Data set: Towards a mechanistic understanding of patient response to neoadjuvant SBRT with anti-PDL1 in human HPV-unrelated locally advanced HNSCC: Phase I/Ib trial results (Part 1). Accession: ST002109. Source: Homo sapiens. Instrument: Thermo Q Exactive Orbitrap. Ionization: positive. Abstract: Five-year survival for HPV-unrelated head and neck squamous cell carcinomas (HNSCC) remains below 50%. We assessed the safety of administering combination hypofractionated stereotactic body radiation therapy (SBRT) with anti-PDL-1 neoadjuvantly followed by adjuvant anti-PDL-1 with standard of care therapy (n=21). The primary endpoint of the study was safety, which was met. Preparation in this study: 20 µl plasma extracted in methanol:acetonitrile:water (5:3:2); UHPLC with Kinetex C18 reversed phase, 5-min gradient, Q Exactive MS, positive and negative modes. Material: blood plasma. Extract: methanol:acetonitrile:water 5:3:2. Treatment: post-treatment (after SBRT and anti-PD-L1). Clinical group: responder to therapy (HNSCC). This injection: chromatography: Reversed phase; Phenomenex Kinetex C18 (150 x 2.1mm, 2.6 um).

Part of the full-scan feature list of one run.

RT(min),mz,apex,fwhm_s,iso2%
2.92,841.527,1.2e4,6,-
2.92,87.045,9.5e3,5,-
2.92,209.103,1.5e4,27,-
2.92,241.119,1.5e4,4,-
2.92,160.087,1.3e4,5,-
2.92,99.019,1.3e4,6,-
2.92,127.074,1.2e4,5,-
2.92,123.069,1.1e4,5,-
2.92,234.098,9.9e3,7,-
2.92,147.077,9.6e3,12,-
2.93,146.117,3.7e4,6,-
2.93,807.570,2.0e4,8,-
2.93,491.370,1.9e4,2,-
2.93,180.124,1.2e4,4,-
2.93,452.394,1.2e4,3,-
2.93,82.639,1.2e4,2,-
2.93,164.118,8.7e3,3,-
2.94,520.339,7.3e4,14,-
2.94,369.351,5.0e4,8,-
2.94,469.388,4.8e4,2,-
2.94,96.922,2.1e4,13,-
2.94,169.145,1.6e4,9,-
2.94,742.534,1.3e4,5,-
2.94,213.142,1.2e4,4,-
2.94,158.964,1.2e4,14,-
2.94,112.095,1.1e4,5,-
2.94,226.216,1.1e4,3,-
2.97,108.081,3.0e4,7,-
2.97,83.082,2.7e4,5,-
2.97,370.354,2.0e4,4,-
2.97,160.080,1.4e4,7,-
2.97,229.119,1.1e4,7,-
2.98,840.524,1.9e4,9,-
2.98,798.538,1.8e4,8,-
2.98,147.079,1.5e4,12,-
2.98,281.165,1.1e4,7,-
2.98,206.140,9.7e3,6,-
2.98,86.084,1.7e4,12,-
2.98,584.472,1.6e4,2,-
2.98,240.232,1.4e4,9,-
2.98,556.173,1.2e4,2,-
3.00,226.180,4.5e4,2,-
3.00,408.308,3.7e4,2,-
3.00,496.420,2.8e4,3,-
3.00,209.153,2.4e4,5,-
3.00,82.638,2.8e4,8,-
3.00,147.079,1.6e4,2,-
3.00,100.113,1.2e4,13,-
3.00,168.065,1.1e4,5,-
3.00,241.074,1.0e4,3,-
3.00,83.025,1.0e4,5,-
3.01,243.099,1.7e4,7,-
3.01,76.059,1.7e4,12,-
3.01,134.045,1.7e4,5,-
3.01,299.079,1.6e4,16,-
3.01,137.065,1.5e4,4,-
3.01,239.133,1.5e4,45,-
3.01,99.044,1.3e4,5,-
3.01,71.025,1.2e4,4,-
3.01,201.101,1.2e4,4,-
3.01,72.058,1.1e4,6,-
3.02,429.088,9.7e3,5,-
3.02,113.060,5.2e4,3,-
3.02,142.050,1.4e4,10,-
3.02,130.098,1.4e4,17,-
3.02,125.058,1.3e4,7,-
3.02,178.080,1.2e4,3,-
3.02,154.134,1.2e4,19,-
3.02,122.035,1.2e4,5,-
3.02,153.127,9.6e3,3,-
3.03,238.129,1.2e5,78,-
3.03,192.100,1.6e4,9,-
3.03,181.026,1.6e4,6,-
3.03,107.048,1.3e4,3,-
3.03,102.068,1.2e4,5,-
3.03,297.242,1.1e4,2,-
3.03,90.092,1.1e4,5,-
3.03,171.138,1.1e4,4,-
3.04,537.166,1.7e4,8,-
3.04,178.097,1.6e4,4,-
3.04,222.098,1.3e4,9,-
3.04,202.072,1.2e4,3,-
3.04,133.076,1.2e4,3,-
3.05,113.060,4.9e4,4,-
3.05,170.096,1.4e4,4,-
3.06,114.043,1.6e4,9,-
3.06,99.069,1.6e4,12,-
3.06,756.550,5.3e4,4,-
3.06,536.165,4.0e4,9,-
3.06,87.045,1.8e4,22,-
3.06,147.079,1.7e4,4,-
3.06,742.534,1.7e4,4,-
3.06,85.061,1.4e4,5,-
3.07,808.581,1.6e5,4,21
3.07,787.603,1.3e5,3,-
3.07,804.550,1.1e5,3,-
3.07,746.568,1.0e5,4,-
3.07,768.550,7.0e4,3,-
3.07,774.599,5.5e4,4,-
3.07,228.196,5.5e4,2,-
3.07,283.263,4.9e4,4,-
3.07,146.117,4.4e4,3,-
3.07,770.564,4.2e4,2,-
3.07,796.580,4.0e4,2,-
3.07,244.190,3.9e4,3,-
3.07,226.180,3.3e4,2,-
3.07,542.321,3.2e4,14,-
3.07,794.565,3.0e4,9,-
3.07,555.176,2.7e4,9,-
3.07,773.587,2.5e4,5,-
3.07,721.556,2.0e4,5,-
3.07,807.569,1.9e4,3,-
3.07,630.192,1.9e4,14,-
3.07,733.555,1.5e4,3,-
3.07,181.145,1.4e4,16,-
3.07,180.124,1.4e4,9,-
3.07,269.211,1.4e4,9,-
3.07,669.174,1.4e4,5,-
3.07,130.097,1.2e4,3,-
3.07,538.164,1.0e4,3,-
3.07,83.486,2.9e4,4,-
3.07,85.068,2.4e4,11,-
3.07,85.053,1.6e4,6,-
3.07,254.248,1.4e4,5,-
3.07,281.164,1.3e4,3,-
3.07,127.062,1.3e4,7,-
3.07,231.135,1.2e4,4,-
3.08,82.639,3.1e4,10,-
3.08,117.022,1.7e4,5,-
3.08,127.074,1.6e4,6,-
3.08,129.102,1.5e4,8,-
3.08,99.044,1.5e4,3,-
3.08,145.097,1.2e4,6,-
3.08,137.107,1.1e4,3,-
3.08,155.056,1.0e4,3,-
3.09,112.087,1.8e5,14,-
3.09,108.081,3.8e4,3,-
3.09,521.342,1.7e4,3,-
3.09,704.577,1.6e4,4,-
3.09,227.154,1.6e4,6,-
3.09,281.051,1.6e4,4,-
3.09,165.983,1.5e4,5,-
3.09,168.065,1.2e4,3,-
3.09,132.066,1.2e4,19,-
3.10,84.068,2.3e4,4,-
3.10,90.092,1.2e4,2,-
3.11,151.087,1.7e4,8,-
3.11,72.058,1.3e4,3,-
3.11,113.060,4.3e4,2,-
3.11,83.082,2.9e4,3,-
3.11,147.079,1.9e4,3,-
3.11,81.054,1.2e4,3,-
3.12,124.059,1.7e4,12,-
3.12,241.074,1.0e4,3,-
3.12,178.080,1.0e4,5,-
3.12,150.077,1.0e4,3,-
3.13,178.072,1.5e4,12,-
3.13,94.053,1.3e5,13,-
3.13,203.092,1.7e4,10,-
3.13,374.098,1.5e4,21,-
3.13,465.127,1.5e4,8,-
3.13,181.026,1.5e4,6,-
3.13,99.044,1.3e4,3,-
3.13,429.088,1.2e4,5,-
3.14,178.991,1.4e4,4,-
3.14,166.086,1.3e4,3,-
3.14,164.094,1.6e4,5,-
3.14,595.135,1.4e4,17,-
3.14,281.247,1.1e4,2,-
3.15,147.079,1.9e4,2,-
3.15,113.091,1.3e4,5,-
3.15,157.097,9.9e3,2,-
3.16,119.082,2.4e4,3,-
3.16,154.134,2.1e4,5,-
3.16,369.351,1.9e4,2,-
3.16,366.373,1.9e4,6,-
3.16,85.048,1.8e4,19,-
3.16,773.586,1.7e4,2,-
3.16,775.601,1.7e4,3,-
3.16,542.321,1.6e4,3,-
3.16,114.079,1.5e4,12,-
3.16,231.135,1.4e4,3,-
3.16,840.523,1.3e4,7,-
3.16,240.232,1.2e4,4,-
3.16,82.946,5.4e4,18,-
3.16,96.922,1.9e4,2,-
3.16,164.118,1.5e4,9,-
3.18,83.082,2.9e4,2,-
3.18,135.055,1.7e4,8,-
3.18,99.044,1.5e4,6,-
3.19,82.639,3.1e4,4,-
3.19,148.050,1.1e4,2,-
3.20,147.079,2.6e4,3,-
3.20,211.119,1.3e4,3,-
3.20,248.058,1.2e4,2,-
3.21,113.060,5.2e4,4,-
3.21,129.046,1.1e4,3,-
3.21,463.130,6.9e4,39,-
3.21,86.037,2.4e4,20,-
3.21,230.103,1.7e4,19,-
3.21,796.579,1.7e4,4,-
3.21,109.102,1.5e4,18,-
3.21,81.054,1.4e4,4,-
3.22,430.380,1.2e5,3,-
3.22,484.354,1.1e5,2,-
3.22,411.265,1.0e5,3,-
3.22,429.372,3.6e4,4,-
3.22,445.367,2.9e4,3,-
3.22,489.309,2.5e4,2,-
3.22,281.164,1.9e4,5,-
3.22,133.076,1.5e4,10,-
3.22,160.080,1.3e4,6,-
3.22,196.119,1.1e4,3,-
3.22,83.081,4.3e4,4,-
3.22,231.135,1.9e4,2,-
3.22,776.230,1.8e4,2,-
3.22,166.080,1.7e4,9,-
3.22,243.135,1.4e4,4,-
3.22,769.554,1.4e4,6,-
3.23,134.045,2.0e4,7,-
3.23,199.180,1.9e4,4,-
3.23,254.247,1.8e4,6,-
3.24,112.063,2.0e5,16,-
3.24,141.079,1.0e5,38,-
3.24,144.065,6.2e4,33,-
3.24,147.079,2.7e4,2,-
3.24,142.050,2.0e4,5,-
3.24,115.039,2.0e4,10,-
3.24,161.078,2.0e4,10,-
3.24,168.065,1.9e4,10,-
3.24,119.047,1.7e4,3,-
3.24,115.076,1.6e4,19,-
3.24,236.114,1.4e4,3,-
3.26,175.061,1.8e4,2,-
3.26,151.087,1.5e4,7,-
3.26,154.093,1.4e4,6,-
3.26,148.050,1.3e4,2,-
3.27,118.050,1.7e5,47,-
3.27,97.053,3.7e4,11,-
3.27,192.100,2.3e4,11,-
3.27,75.032,1.6e4,1,-
3.27,108.064,1.5e4,20,-
3.27,215.128,2.1e4,18,-
3.27,135.055,1.8e4,3,-
3.27,704.577,1.6e4,4,-
3.28,783.570,1.5e5,2,-
3.28,746.568,8.2e4,3,-
3.28,804.550,5.2e4,8,-
3.28,758.567,4.6e4,2,-
3.28,809.585,4.0e4,2,-
3.28,788.608,3.7e4,3,-
3.28,146.117,3.6e4,4,-
3.28,756.550,2.6e4,9,-
3.28,165.983,2.3e4,4,-
3.28,147.078,2.1e4,4,-
3.28,773.586,1.8e4,5,-
3.29,537.148,3.1e4,26,-
3.29,217.104,2.6e4,17,-
3.29,794.564,2.1e4,5,-
3.29,550.628,2.0e4,4,-
3.29,206.140,1.7e4,5,-
3.29,85.053,1.7e4,7,-
3.29,669.174,1.5e4,7,-
3.29,130.097,1.5e4,10,-
3.29,96.922,1.4e4,6,-
3.30,80.949,1.5e5,19,-
3.30,299.079,1.7e4,5,-
3.30,176.082,1.6e4,7,-
3.31,143.930,9.5e4,32,-
3.31,122.084,2.7e4,10,-
3.31,127.062,2.0e4,10,-
3.31,198.087,7.7e4,23,-
3.31,155.069,3.6e4,39,-
3.31,186.131,3.0e4,5,-
3.31,298.081,2.7e4,4,-
3.31,236.114,1.9e4,4,-
3.31,123.069,1.8e4,11,-
3.32,638.336,6.4e4,1,-
3.32,169.108,2.5e4,11,-
3.32,643.291,2.1e4,2,-
3.32,132.066,1.8e4,2,-
3.32,137.107,1.4e4,6,-
3.33,139.070,6.9e4,33,-
3.33,171.076,4.5e4,21,-
3.33,82.639,4.1e4,2,-
3.33,70.041,2.1e4,13,-
3.33,215.128,2.0e4,5,-
3.33,595.156,1.8e4,21,-
3.33,356.069,1.6e4,3,-
3.33,159.076,2.1e5,47,-
3.33,102.055,1.6e5,34,-
3.33,268.104,8.5e4,41,-
3.33,72.065,8.3e4,34,-
3.33,172.071,7.6e4,15,-
3.33,211.082,6.7e4,14,-
3.33,83.487,4.4e4,10,-
3.33,147.079,3.9e4,7,-
3.33,85.068,3.2e4,11,-
3.33,116.046,3.2e4,16,-
3.33,110.080,2.6e4,24,-
3.33,108.064,2.5e4,3,-
3.33,769.553,1.9e4,2,-
3.33,281.247,1.5e4,2,-
3.34,223.988,2.2e4,4,-
3.34,138.055,2.2e4,20,-
3.34,166.134,2.1e4,8,-
3.35,72.058,2.2e4,10,-
3.35,139.123,1.8e4,3,-
3.35,248.058,1.8e4,4,-
3.37,225.060,4.4e4,33,-
3.37,209.103,3.3e4,29,-
3.37,123.068,1.7e4,3,-
3.37,213.983,1.7e4,2,-
3.38,131.081,1.3e5,35,-
3.38,127.106,3.2e4,9,-
3.38,186.087,3.2e4,33,-
3.38,70.030,3.0e4,14,-
3.38,173.078,2.4e4,17,-
3.38,206.067,2.0e4,3,-
3.38,137.046,1.3e5,47,-
3.38,355.069,6.6e4,33,-
3.38,141.053,4.6e4,19,-
3.38,97.053,4.5e4,8,-
3.38,129.055,4.3e4,21,-
3.38,178.990,3.7e4,4,-
3.38,115.039,2.5e4,7,-
3.38,299.257,2.5e4,14,-
3.38,124.059,2.3e4,16,-
3.38,134.045,2.2e4,4,-
3.38,168.065,2.1e4,3,-
3.38,152.101,2.0e4,3,-
3.39,86.072,3.2e4,31,-
3.39,150.128,2.6e4,18,-
3.39,142.050,1.9e4,10,-
3.39,83.081,4.8e4,11,-
3.39,113.091,3.6e4,23,-
3.39,230.103,2.9e4,11,-
3.39,156.113,2.5e4,15,-
3.39,236.114,2.4e4,2,-
3.39,167.930,2.4e4,7,-
3.39,85.067,2.3e4,2,-
3.39,218.140,2.1e4,5,-
3.39,175.061,2.1e4,6,-
3.39,99.044,1.9e4,4,-
3.39,299.079,1.8e4,3,-
3.40,97.064,2.3e5,33,-
3.40,153.089,2.2e5,39,-
3.40,82.053,2.0e5,33,-
3.40,86.044,1.7e5,25,-
3.40,162.090,9.6e4,22,-
3.40,190.071,8.7e4,33,-
3.40,126.055,7.4e4,23,-
3.40,593.157,6.7e4,22,-
3.40,82.042,6.6e4,8,-
3.40,143.034,6.3e4,9,-
3.40,98.080,6.3e4,30,-
3.40,113.060,6.0e4,7,-
3.40,128.071,5.8e4,34,-
3.40,140.058,5.0e4,25,-
3.40,232.119,4.4e4,17,-
3.40,86.037,3.6e4,10,-
3.40,168.113,3.5e4,29,-
3.40,85.029,3.2e4,34,-
3.40,106.053,3.1e4,21,-
3.40,264.090,3.1e4,11,-
3.40,161.078,2.8e4,4,-
3.40,201.096,2.6e4,25,-
3.40,158.081,2.4e4,26,-
3.40,159.113,2.3e4,3,-
3.40,99.069,2.1e4,4,-
3.41,150.066,2.0e5,34,-
3.41,154.061,1.3e5,18,-
3.41,109.040,9.4e4,30,-
3.41,73.053,8.1e4,34,-
3.41,80.038,7.6e4,26,-
3.41,96.064,7.5e4,26,-
3.41,165.089,7.4e4,22,-
3.41,447.116,4.4e4,21,-
3.41,122.035,3.5e4,34,-
3.41,122.084,3.1e4,21,-
3.41,85.048,2.9e4,20,-
3.41,153.066,2.9e4,14,-
3.41,595.155,2.4e4,7,-
3.41,155.056,2.1e4,5,-
3.41,136.070,1.8e4,5,-
3.42,149.045,3.4e4,32,-
3.42,107.048,2.6e4,17,-
3.42,247.096,2.6e4,9,-
3.42,207.124,5.3e4,33,-
3.42,82.638,4.6e4,4,-
3.42,153.085,4.3e4,32,-
3.42,83.487,4.2e4,4,-
3.42,149.071,3.2e4,38,-
3.42,137.095,2.5e4,7,-
3.42,203.112,2.2e4,10,-
3.42,125.047,2.1e4,3,-
3.42,199.180,2.0e4,8,-
3.43,156.077,2.1e5,34,-
3.43,129.066,1.9e5,32,-
3.43,86.061,1.8e5,34,-
